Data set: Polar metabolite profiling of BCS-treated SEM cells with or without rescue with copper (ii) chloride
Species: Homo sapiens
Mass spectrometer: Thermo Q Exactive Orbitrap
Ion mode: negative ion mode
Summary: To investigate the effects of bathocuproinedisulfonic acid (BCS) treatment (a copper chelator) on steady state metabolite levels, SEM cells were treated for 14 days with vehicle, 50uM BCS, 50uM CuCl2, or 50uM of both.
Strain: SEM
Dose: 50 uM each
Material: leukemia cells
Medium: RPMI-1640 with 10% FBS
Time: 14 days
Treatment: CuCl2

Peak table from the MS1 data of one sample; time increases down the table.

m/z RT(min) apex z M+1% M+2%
394.756 8.34 1.4e5 - - -
255.028 8.34 1.2e5 - - -
548.041 8.34 1.2e5 - - -
446.991 8.34 1.1e5 - - -
241.047 8.34 1.1e5 - - -
256.046 8.34 1.1e5 - - -
259.046 8.36 1.4e6 1 15 -
294.994 8.36 3.4e5 - - -
356.999 8.36 2.8e5 - - -
379.089 8.36 2.2e5 - - -
319.067 8.36 2.1e5 - - -
289.072 8.36 2.1e5 - - -
283.987 8.36 1.6e5 - - -
355.052 8.37 2.0e6 1 9 11
134.895 8.37 1.5e6 - - -
382.063 8.37 1.0e6 - - -
216.993 8.37 9.6e5 - - -
361.058 8.37 9.0e5 - - -
357.068 8.37 8.8e5 1 19 -
210.041 8.37 8.6e5 - - -
290.069 8.37 8.0e5 - - -
277.057 8.37 6.0e5 - - -
329.052 8.37 5.7e5 - - -
189.041 8.37 5.6e5 - - -
294.010 8.37 5.3e5 - - -
249.062 8.37 4.9e5 - - -
196.986 8.37 4.8e5 - - -
86.025 8.37 4.3e5 - - -
73.029 8.37 4.3e5 - - -
83.014 8.37 3.9e5 - - -
241.035 8.37 3.4e5 - - -
808.123 8.37 3.3e5 - - -
422.003 8.37 3.1e5 1 41 -
163.081 8.37 2.8e5 - - -
131.035 8.37 2.5e5 - - -
283.958 8.37 2.5e5 - - -
171.030 8.37 2.5e5 - - -
251.004 8.37 2.5e5 - - -
72.943 8.37 2.3e5 - - -
616.089 8.37 2.2e5 - - -
183.030 8.37 2.2e5 - - -
332.044 8.37 2.1e5 - - -
343.068 8.37 1.7e5 - - -
245.078 8.37 1.6e5 - - -
461.020 8.37 1.6e5 - - -
253.057 8.37 1.6e5 - - -
375.057 8.37 1.6e5 - - -
513.024 8.37 1.4e5 - - -
439.023 8.37 1.4e5 - - -
486.037 8.37 1.4e5 - - -
303.072 8.37 1.3e5 - - -
226.997 8.37 1.3e5 - - -
349.058 8.37 1.3e5 - - -
453.105 8.37 1.2e5 - - -
239.020 8.37 1.2e5 - - -
431.032 8.37 1.1e5 - - -
389.052 8.39 1.1e6 - - -
346.060 8.39 2.5e5 - - -
390.036 8.39 1.7e6 - - -
586.993 8.39 1.5e6 1 26 11
152.989 8.39 8.3e5 - - -
305.033 8.39 7.4e5 1 12 -
333.028 8.39 7.3e5 - - -
403.061 8.39 6.6e5 1 16 23
322.998 8.39 4.0e5 - - -
199.025 8.39 3.3e5 - - -
318.065 8.39 3.2e5 - - -
471.099 8.39 3.1e5 - - -
440.030 8.39 2.4e5 - - -
321.083 8.39 2.4e5 1 14 -
291.053 8.39 2.3e5 - - -
349.078 8.39 2.0e5 - - -
361.023 8.39 2.0e5 - - -
198.022 8.39 1.9e5 - - -
249.991 8.39 1.8e5 - - -
247.063 8.39 1.8e5 - - -
125.024 8.39 1.7e5 - - -
135.971 8.39 1.7e5 - - -
277.944 8.39 1.6e5 - - -
319.048 8.39 1.5e5 - - -
404.045 8.39 1.5e5 - - -
435.058 8.39 1.4e5 - - -
225.041 8.39 1.3e5 - - -
303.053 8.39 1.3e5 - - -
393.048 8.39 1.3e5 - - -
291.036 8.39 1.2e5 - - -
449.075 8.39 1.2e5 - - -
289.038 8.39 1.1e5 - - -
358.024 8.39 1.1e5 - - -
479.085 8.39 1.1e5 - - -
317.033 8.39 1.1e5 - - -
594.092 8.39 1.1e5 - - -
323.043 8.41 7.7e5 1 8 -
351.038 8.41 7.7e5 - - -
378.036 8.41 1.9e5 - - -
295.048 8.41 1.9e5 - - -
304.036 8.41 1.5e5 - - -
407.063 8.41 1.5e5 - - -
407.094 8.41 1.3e5 - - -
315.035 8.41 1.1e5 - - -
379.033 8.42 7.2e5 1 23 -
247.994 8.42 6.2e5 - - -
371.046 8.42 5.1e5 - - -
437.074 8.42 3.1e5 - - -
353.036 8.42 2.2e5 - - -
350.041 8.42 2.0e5 - - -
376.050 8.42 2.0e5 - - -
220.054 8.42 1.5e5 - - -
173.082 8.42 1.4e5 - - -
395.172 8.42 1.2e5 - - -
274.057 8.42 1.1e5 - - -
299.041 8.42 1.1e5 - - -
458.040 8.42 1.0e5 - - -
377.053 8.44 1.1e5 - - -
197.808 8.44 5.0e5 - - -
532.996 8.44 3.2e5 1 21 -
419.064 8.44 2.1e5 - - -
199.805 8.44 1.9e5 - - -
352.041 8.44 1.5e5 - - -
365.009 8.44 1.4e5 - - -
390.982 8.46 1.8e5 - - -
372.971 8.46 1.3e5 - - -
429.089 8.46 1.2e5 - - -
165.020 8.47 5.1e5 - - -
343.052 8.47 3.5e5 - - -
157.014 8.47 3.2e5 - - -
160.842 8.47 2.6e5 - - -
316.981 8.47 1.7e5 - - -
625.952 8.47 1.6e5 - - -
98.025 8.47 1.5e5 - - -
325.042 8.47 1.5e5 - - -
393.086 8.47 1.4e5 - - -
593.960 8.49 4.9e5 - - -
139.985 8.49 2.0e6 - - -
179.020 8.49 3.7e5 - - -
341.052 8.49 2.7e5 - - -
145.051 8.49 2.2e5 - - -
215.033 8.49 2.1e5 - - -
169.016 8.49 2.0e5 - - -
141.980 8.49 1.7e5 - - -
137.024 8.49 1.6e5 - - -
166.015 8.49 1.4e5 - - -
84.009 8.49 1.2e5 - - -
161.036 8.49 1.2e5 - - -
229.083 8.49 1.1e5 - - -
664.120 8.51 2.7e5 1 28 7
96.977 8.52 2.6e5 - - -
409.079 8.52 2.6e5 - - -
344.978 8.52 2.2e5 - - -
168.008 8.52 1.6e5 - - -
205.160 8.52 1.5e5 - - -
158.127 8.52 1.5e5 - - -
110.991 8.52 1.4e5 - - -
213.041 8.52 1.2e5 - - -
290.088 8.52 1.1e5 - - -
223.046 8.52 1.1e5 - - -
351.074 8.54 2.2e5 - - -
594.963 8.54 1.8e5 - - -
341.036 8.54 1.3e5 - - -
166.054 8.54 7.7e5 - - -
217.083 8.54 3.3e5 - - -
255.015 8.54 2.0e5 - - -
169.087 8.54 1.4e5 - - -
315.057 8.54 1.2e5 - - -
198.954 8.54 1.2e5 - - -
154.947 8.54 1.2e5 - - -
233.030 8.54 1.1e5 - - -
237.062 8.57 2.0e6 1 13 -
346.992 8.57 4.8e5 - - -
172.958 8.57 3.1e5 - - -
163.062 8.57 2.4e5 - - -
113.024 8.57 1.8e5 - - -
74.991 8.57 1.5e5 - - -
185.155 8.57 1.4e5 - - -
170.008 8.57 1.3e5 - - -
259.057 8.57 1.2e5 - - -
183.013 8.57 1.1e5 - - -
146.025 8.57 1.1e5 - - -
381.085 8.59 6.7e5 1 11 -
411.095 8.59 6.4e5 1 11 -
352.057 8.59 1.8e5 - - -
353.054 8.59 7.9e5 1 15 -
367.069 8.59 2.3e5 - - -
222.999 8.59 2.0e5 - - -
185.082 8.59 1.7e5 - - -
410.100 8.59 1.7e5 - - -
380.089 8.59 1.4e5 - - -
349.039 8.59 1.2e5 - - -
144.111 8.59 1.1e5 - - -
169.000 8.59 1.1e5 - - -
329.073 8.61 4.2e5 - - -
351.055 8.61 2.3e5 - - -
122.025 8.62 2.0e5 - - -
229.987 8.62 1.9e5 - - -
163.113 8.62 1.9e5 - - -
161.046 8.62 1.5e5 - - -
281.249 8.62 1.3e5 - - -
261.149 8.64 1.0e5 - - -
308.099 8.64 8.6e5 1 10 -
396.970 8.64 3.8e5 - - -
